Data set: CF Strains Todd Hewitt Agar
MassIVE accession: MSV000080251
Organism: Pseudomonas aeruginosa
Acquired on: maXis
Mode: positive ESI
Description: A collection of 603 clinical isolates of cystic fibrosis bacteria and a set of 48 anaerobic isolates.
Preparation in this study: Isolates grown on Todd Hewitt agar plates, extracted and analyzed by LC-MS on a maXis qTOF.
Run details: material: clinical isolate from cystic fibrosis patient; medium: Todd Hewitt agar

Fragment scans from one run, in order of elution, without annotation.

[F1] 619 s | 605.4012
83.9234	13
115.1083	12
161.0586	19
190.0645	13
203.1297	12
206.0927	12
219.0527	12
225.0762	24
277.2323	13
279.1421	12
286.8130	13
364.2755	12
421.2516	12
427.2440	23
490.3090	13
491.3253	19
493.2713	24
495.2870	16
602.4419	65
602.5602	14
603.4359	44
605.4006	100

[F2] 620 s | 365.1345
101.0580	69
161.0196	100
179.0631	42
181.1655	81
183.1805	77
184.8930	60
209.1691	94
242.8477	53
242.8725	79
254.1282	63
256.2654	87
271.0838	56
284.3062	62
301.1551	42
305.1598	50
324.3184	37
347.1610	58
349.3163	65
350.3128	68

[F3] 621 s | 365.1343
105.0351	53
140.9516	33
181.1545	29
183.1918	86
185.8996	27
240.1320	71
284.2946	100
324.1677	48
324.3180	59
339.1512	47
349.3270	41
363.1641	31
363.2778	47
365.1367	47

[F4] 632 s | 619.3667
107.9679	16
130.0661	15
161.9872	13
185.0796	13
235.1709	13
238.1864	16
238.9878	11
249.1741	14
293.1912	12
319.0595	12
339.3055	12
349.2719	11
477.3408	12
507.2880	17
559.3964	12
561.3973	11
561.5621	13
573.3527	14
616.5833	12
617.4583	17
617.6412	11
619.3676	100

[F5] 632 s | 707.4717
87.0445	16
111.0749	17
117.0940	17
153.1225	14
157.1215	16
203.1496	14
344.9940	15
345.2303	13
372.1526	14
421.7517	14
487.8171	17
533.3542	15
574.8824	17
607.4064	18
619.4031	13
646.4644	30
663.4748	17
704.4583	15
704.5336	14
704.9680	23
705.4769	13
707.4734	100

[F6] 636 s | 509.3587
89.0587	12
96.0456	14
135.0090	14
165.1650	12
165.9192	12
177.1104	16
194.1143	12
204.9866	12
256.2590	14
256.9083	12
298.9336	13
302.9616	15
303.1900	16
310.3118	13
343.1275	13
360.8040	12
371.1555	15
397.2294	20
470.3212	19
486.8420	12
507.3328	24
509.3630	100

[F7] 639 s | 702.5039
122.9850	25
143.0576	22
157.1032	34
157.1308	22
159.1366	22
202.0004	23
218.9221	25
226.9566	31
233.1689	23
235.1035	28
322.8698	25
349.9367	21
371.9489	23
450.1252	25
477.2664	31
481.5668	26
670.8261	25
679.4418	23
698.9929	22
699.9733	25
700.4900	22
702.5093	100

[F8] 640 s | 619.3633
82.9446	12
162.0509	15
177.1660	15
184.8913	12
216.1903	16
297.2716	15
317.1055	13
326.8829	14
332.1790	14
337.1554	14
377.4130	16
448.3051	12
475.2924	12
503.2870	13
508.3034	26
551.3994	12
559.5159	29
563.3954	13
616.5837	16
617.4034	32
617.4550	22
619.3590	100

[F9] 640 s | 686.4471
87.0453	38
157.1191	54
171.1411	27
190.9059	45
200.1131	32
237.8070	30
273.1180	30
273.1870	29
283.8360	29
332.2328	29
409.2608	27
431.1188	35
453.2878	27
463.2971	27
549.4855	41
643.4176	42
671.4784	28
683.4371	76
683.9817	37
684.4470	100
684.9438	33
686.4401	71

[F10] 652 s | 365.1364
86.0569	54
126.9790	49
134.9981	64
163.0521	43
175.1404	49
176.0703	51
177.0847	57
183.1864	55
184.1671	62
184.8922	91
294.0435	97
302.8937	94
321.9751	100
335.2139	62
349.3210	43

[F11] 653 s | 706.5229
117.1090	11
200.1207	9
217.9214	10
233.1770	11
245.1145	9
261.1607	11
273.1793	9
273.9947	11
311.1865	9
355.2900	9
371.1599	11
400.2565	11
502.3112	9
531.3176	9
550.4081	9
591.4729	10
594.4014	24
595.4114	10
635.4796	9
702.2543	9
704.9748	14
706.5222	100

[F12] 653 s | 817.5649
145.0857	17
157.1234	17
255.1560	17
258.1624	20
283.1138	17
293.1955	15
306.9090	15
316.1608	17
361.1557	15
380.2534	16
450.3028	14
477.2277	15
569.3902	17
674.3480	15
733.4966	25
734.4014	15
736.9733	14
814.5421	54
815.0342	18
815.5438	100
816.0581	27
817.5613	45

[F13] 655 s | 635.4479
107.9689	7
253.1214	4
253.2606	4
255.1210	4
283.2677	4
287.1399	4
309.2328	4
311.2961	4
409.2169	4
425.2534	4
453.2986	4
459.2945	4
467.3174	4
521.3044	6
523.3245	11
524.3284	8
540.7665	4
579.4644	4
589.2944	4
633.2422	5
633.4330	34
635.4478	100

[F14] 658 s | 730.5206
87.0441	10
99.0802	8
117.0922	10
194.0534	11
206.1352	11
216.9186	21
228.0790	9
239.1103	12
260.1334	10
371.1709	13
437.7898	9
498.9834	11
525.3630	9
559.3822	10
562.3576	9
581.8854	9
677.5411	9
687.4410	10
727.4697	14
727.6603	9
728.4964	21
730.5226	100

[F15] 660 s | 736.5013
107.9628	18
118.0921	17
120.9641	16
164.0135	18
165.1680	17
181.9504	17
221.0759	23
237.0708	16
239.0912	41
249.1084	19
277.0439	17
279.1888	19
393.2522	16
467.2035	19
575.5053	36
675.4742	21
691.4708	16
695.4651	25
733.4914	42
734.4880	100
734.9904	18
736.5034	86

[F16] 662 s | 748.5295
118.0985	14
228.0961	22
230.9947	12
268.0288	13
313.2765	16
317.0031	13
340.2151	13
358.2224	12
361.1897	12
393.3188	12
463.0298	12
467.3861	12
543.6966	12
555.4029	13
583.4792	13
609.4080	12
636.4050	14
664.4489	22
688.5145	14
689.5203	28
739.9767	15
748.5326	100

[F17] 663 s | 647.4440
165.0571	9
193.0530	9
197.0725	8
211.0611	35
212.9058	9
229.0722	16
230.0761	9
234.9664	9
240.2029	10
265.1528	8
286.1403	26
307.2536	8
332.2332	8
366.3534	9
406.2152	16
413.2255	9
437.7816	9
465.2908	8
481.3389	8
535.3215	9
574.3718	9
647.4449	100

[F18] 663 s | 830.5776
59.0642	11
132.1030	11
133.0898	10
175.1371	10
191.1239	10
200.1163	11
228.8062	11
239.0889	12
265.1625	10
284.8434	11
310.2051	11
313.1777	12
389.1976	10
417.2601	10
429.2923	11
481.3181	10
573.2717	11
656.4105	11
718.4510	11
770.5430	13
828.5431	11
830.5723	100

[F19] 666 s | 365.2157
64.0334	63
133.1372	63
148.9217	51
158.1864	45
159.0034	64
183.2227	100
184.2231	66
184.9254	45
186.8255	42
263.1850	66
324.9734	31
363.1912	71

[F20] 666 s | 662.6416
104.9992	12
133.1120	10
140.0518	10
164.2140	11
255.2818	12
269.3032	11
278.2374	10
295.2505	19
371.2834	11
390.0250	12
490.4215	10
493.5305	14
495.3651	10
495.5111	10
510.6628	16
517.4295	10
523.5713	18
525.4697	10
602.6843	10
632.7101	13
660.6163	20
662.6416	100

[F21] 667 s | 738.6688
132.1264	12
149.0940	13
160.1479	12
162.0885	15
200.1589	12
221.1360	12
227.8652	14
235.2132	17
238.1281	12
240.1387	12
248.2190	12
250.9264	14
313.1728	14
386.8433	12
513.5385	12
556.9971	14
576.6303	12
690.5399	11
695.6268	18
706.0751	14
735.6628	100
736.6591	39

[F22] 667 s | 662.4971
99.0814	13
105.0659	11
107.9649	10
191.1350	12
213.0107	12
224.0565	14
241.0730	11
254.9817	14
298.2439	12
301.2244	11
311.2921	10
337.1778	10
349.8556	10
420.2992	19
439.2497	10
443.2609	13
488.2478	11
539.5964	12
550.3676	19
649.4374	11
660.5927	10
662.5005	100

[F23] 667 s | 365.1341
90.9802	77
97.1008	99
116.0509	69
150.0923	59
182.8956	84
256.2593	52
286.2650	62
301.2209	63
312.3206	72
322.1529	31
327.2071	57
327.2826	28
339.2801	53
349.3130	73
361.9575	53
363.2005	100

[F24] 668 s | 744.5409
113.0658	12
118.0835	12
120.9697	10
157.1251	25
174.9954	11
194.9993	12
214.0768	11
255.1626	13
261.1642	11
305.1705	12
306.1923	10
308.1469	12
318.9851	12
330.2310	12
372.0647	12
388.9278	11
414.2817	10
454.9555	13
501.4077	16
700.3914	11
742.5206	25
744.5329	100

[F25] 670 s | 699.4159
106.9304	6
118.0857	6
158.9604	9
184.8816	6
222.1413	9
226.9596	7
227.9655	9
260.1628	8
311.0290	5
312.2924	6
313.2663	5
337.1706	7
365.7114	6
438.2818	7
439.1021	6
488.9992	6
537.4852	6
548.4030	5
562.9860	7
606.2427	5
632.9420	6
699.4161	100

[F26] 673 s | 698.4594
133.0876	32
190.8934	26
203.1281	27
210.1107	29
214.1525	24
287.6897	29
300.9797	23
309.2720	28
311.9239	23
325.2755	27
336.9263	26
362.9417	24
411.1037	25
417.2544	40
446.4015	24
447.8980	31
525.3417	30
533.2401	25
629.0425	23
629.9852	23
677.9468	23
698.4604	100

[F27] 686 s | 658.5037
126.1336	4
158.9632	3
183.0841	3
218.9180	3
225.0811	7
226.9483	4
227.0753	3
284.8210	3
288.2736	3
302.1123	4
370.2320	5
432.2337	13
433.2337	5
434.2611	7
544.3676	18
546.3769	16
547.3706	6
548.3821	4
549.3415	8
633.7336	3
656.4886	39
658.5027	100

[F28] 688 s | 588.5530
90.9790	37
132.9867	27
157.1212	42
184.8932	37
193.0473	27
214.9008	28
216.9309	30
226.9527	35
275.0327	30
283.2561	40
311.2221	32
337.9707	29
361.1412	34
382.9529	32
383.0151	29
387.1424	27
430.2949	27
452.3011	27
544.9963	31
586.3121	29
586.3891	28
588.5497	100

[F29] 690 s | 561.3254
184.9767	12
190.9287	12
194.9601	19
205.0807	12
211.1084	12
217.8802	12
226.9578	14
253.1371	11
291.2166	13
333.6931	14
340.1883	13
374.1030	12
417.2401	15
451.3042	14
463.2607	15
503.3808	13
515.3129	20
556.8748	12
559.2557	14
559.3795	65
559.5160	61
561.3201	100

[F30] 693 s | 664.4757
132.1005	13
186.1325	16
188.1013	14
215.1448	32
216.9209	23
264.9646	13
268.9662	13
290.8565	15
291.2126	13
305.2006	19
324.2674	13
325.8911	20
362.9426	16
394.2409	13
439.3046	14
533.3159	14
541.0148	16
551.3483	18
661.4596	100
661.5840	18
662.4663	45
664.4807	83

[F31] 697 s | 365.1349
90.9769	75
91.0547	43
158.9658	95
183.1868	71
184.1934	63
235.1250	70
237.1013	65
285.3035	61
297.1494	36
303.1692	59
309.8867	100
323.1844	29
335.9229	76
363.1493	59
363.1758	42

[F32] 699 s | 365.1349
107.0882	66
130.1676	65
145.1021	60
149.0195	53
158.9622	43
162.9977	53
182.9108	42
183.1824	100
184.8895	56
262.1340	49
262.8555	27
273.1848	25
293.1219	57
295.0070	39
305.1412	67
363.1632	47

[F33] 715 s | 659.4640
89.0588	16
99.0497	16
115.0764	17
117.0897	17
156.8345	15
158.9639	14
162.0513	19
193.0553	15
216.9190	15
226.9489	14
236.9362	17
247.1105	19
311.2918	14
324.0465	16
357.2263	17
363.1988	14
425.1306	14
507.0362	14
554.3636	16
657.4609	14
657.5351	14
659.4637	100

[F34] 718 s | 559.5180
107.9650	13
132.9892	12
141.1694	11
158.9657	21
167.9210	12
216.9269	17
226.9502	17
229.0087	17
247.7271	11
275.1220	13
290.0043	10
311.2856	18
332.0113	11
357.1407	10
371.2260	10
428.7916	12
494.9836	10
554.3649	14
556.4075	10
557.3880	19
557.4409	18
559.5160	100

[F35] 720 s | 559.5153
133.0873	14
184.8840	13
195.1099	16
221.0045	14
262.1508	12
284.2633	14
309.1870	12
323.1770	15
325.0918	11
348.0798	13
358.1544	16
371.2514	12
387.1843	14
397.2946	12
399.2227	15
510.3669	13
515.3179	24
516.3232	16
530.3185	17
557.4369	14
557.4690	16
559.5139	100

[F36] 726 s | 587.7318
162.1042	23
167.9788	17
184.9893	15
199.1950	12
232.0026	12
241.1089	12
245.1857	13
281.2674	12
282.1550	12
295.3201	15
311.3867	15
355.1326	13
421.3705	14
437.4464	12
485.4972	13
495.3246	12
522.5213	12
585.5627	25
585.6262	11
585.7161	24
585.7549	12
587.7339	100

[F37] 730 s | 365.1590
103.9893	50
162.0703	62
164.0054	26
171.1282	35
183.1951	57
184.8969	55
184.9969	55
232.0262	49
255.1568	74
276.6912	51
287.1788	40
305.1762	100
363.1655	58
363.2299	42

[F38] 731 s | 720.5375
87.0458	23
109.0968	15
115.0798	13
162.9921	17
203.1237	20
215.1410	21
345.2184	14
376.2415	13
379.7354	17
436.2789	15
452.7835	16
472.7533	17
487.3088	13
496.2811	20
498.2971	19
564.9928	14
576.5095	26
578.4873	14
600.4565	15
608.4111	25
608.4638	14
720.5298	100

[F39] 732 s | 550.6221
77.9679	5
123.9404	6
174.0115	5
176.0708	5
177.0667	5
214.2550	5
226.9469	7
297.3319	5
298.3437	8
299.3440	5
300.3526	5
314.2988	5
327.2110	5
355.0658	5
377.6533	5
413.2667	5
482.0560	5
487.3239	5
518.3610	5
547.3409	6
547.4766	5
550.6226	100

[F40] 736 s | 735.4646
151.0956	79
158.9612	92
164.0210	99
169.1214	90
174.9356	76
218.9214	85
226.9489	100
289.2471	96
306.2492	78
306.8827	94
326.9027	79
362.9315	94
382.2348	92
389.1881	79
400.2664	94
437.3767	96
507.3609	76
595.2286	82
623.9593	82
665.6346	89
731.9235	89
733.5382	90

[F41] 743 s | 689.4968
111.1168	9
158.9653	10
175.1400	9
220.9517	11
221.0847	8
226.9500	13
235.0978	10
241.0729	9
255.2419	9
361.2919	11
366.8221	9
414.7995	8
474.1799	9
549.4838	15
577.3743	27
578.3970	14
580.3785	8
685.4331	10
686.4430	30
687.4398	21
687.8015	8
689.4990	100

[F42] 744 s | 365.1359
90.9743	37
91.9562	45
149.9536	65
160.0300	73
161.0274	69
162.0482	75
166.1608	89
175.0376	84
184.1911	54
184.2100	67
184.8905	43
249.1462	43
265.2020	55
299.1545	45
324.3332	100
325.1643	30
325.3508	67
326.1931	24
363.1879	75

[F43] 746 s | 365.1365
90.9747	100
101.0702	21
146.8564	44
146.9191	38
150.1851	47
157.0865	29
182.9012	31
184.1697	37
207.0018	24
213.0951	33
215.0905	33
226.8028	21
226.9591	41
241.0426	35
251.2343	22
279.2458	31
305.1744	23

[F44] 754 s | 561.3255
90.9750	24
120.9892	14
140.0469	15
158.9653	16
162.1289	18
176.0645	14
222.8616	16
226.9495	14
230.9887	16
232.9051	13
357.0646	13
358.1134	17
389.1234	15
515.3187	28
516.3262	17
550.4013	17
558.4996	15
558.5698	17
559.3830	84
559.4343	16
559.5165	41
561.3262	100

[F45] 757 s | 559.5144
90.9778	26
158.9649	22
208.1377	23
216.9245	48
252.8868	21
287.2907	25
299.1464	23
306.9500	24
311.2979	32
333.0935	22
353.0594	22
357.1426	30
366.9771	21
460.9351	21
501.3703	22
511.4086	22
515.3071	45
515.3331	21
525.3532	28
551.5339	25
553.5947	21
559.5128	100

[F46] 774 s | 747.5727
117.0941	27
132.1033	17
186.1306	19
190.0758	15
226.9555	12
277.9581	15
343.2281	12
352.8928	14
423.2437	13
537.3952	25
537.9558	19
538.3930	14
559.3792	14
613.0018	12
620.9666	15
633.4427	12
634.4360	15
635.4481	12
636.4725	14
744.5602	12
745.5651	45
747.5728	100

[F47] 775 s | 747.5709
107.9666	14
115.1124	11
117.0925	14
174.9449	11
226.9514	15
234.9722	12
241.2204	14
276.0447	15
437.6689	13
459.0252	12
462.0712	11
493.6773	18
537.3947	16
578.3275	12
633.4203	13
633.4653	15
634.4413	12
635.4348	16
743.6409	13
745.4254	15
745.5494	36
747.5728	100

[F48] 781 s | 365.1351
181.9610	83
183.1846	75
199.1348	58
200.1347	45
223.8390	67
226.9489	58
239.0276	65
247.7264	61
256.2686	70
295.1208	72
295.1516	65
299.1644	100
300.2209	57
305.1528	47
306.1502	57
307.2190	52
317.2509	42
324.3220	52
329.0648	45

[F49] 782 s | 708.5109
158.0813	19
222.1345	16
318.8774	20
350.1568	21
371.1551	20
441.1482	18
495.2637	28
495.3216	22
496.2692	34
511.6018	16
547.4357	18
551.3259	67
552.3322	23
607.3885	95
608.3942	41
609.3902	17
663.4510	100
664.4578	59
665.4565	23
704.9786	20
705.5176	38
706.4598	26

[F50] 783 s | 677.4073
85.1111	8
106.9526	11
109.9711	8
134.0221	9
242.2836	9
291.2296	16
320.8613	8
380.2446	9
389.2675	9
439.2036	14
495.2634	82
496.2699	30
539.4669	9
540.2197	8
551.3259	100
552.3289	29
607.3884	78
608.3930	14
663.4516	40
664.4569	12
675.4324	11
677.4074	73

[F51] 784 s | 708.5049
176.0643	7
226.9560	9
236.9745	7
439.2019	15
463.2880	9
495.2603	35
496.2671	17
551.3251	100
552.3240	30
553.3224	13
607.3862	76
608.3934	25
609.3880	8
663.4479	78
664.4535	31
665.4496	12
666.4714	8
669.4373	9
705.4210	11
705.5040	11
706.8088	8
708.5018	8
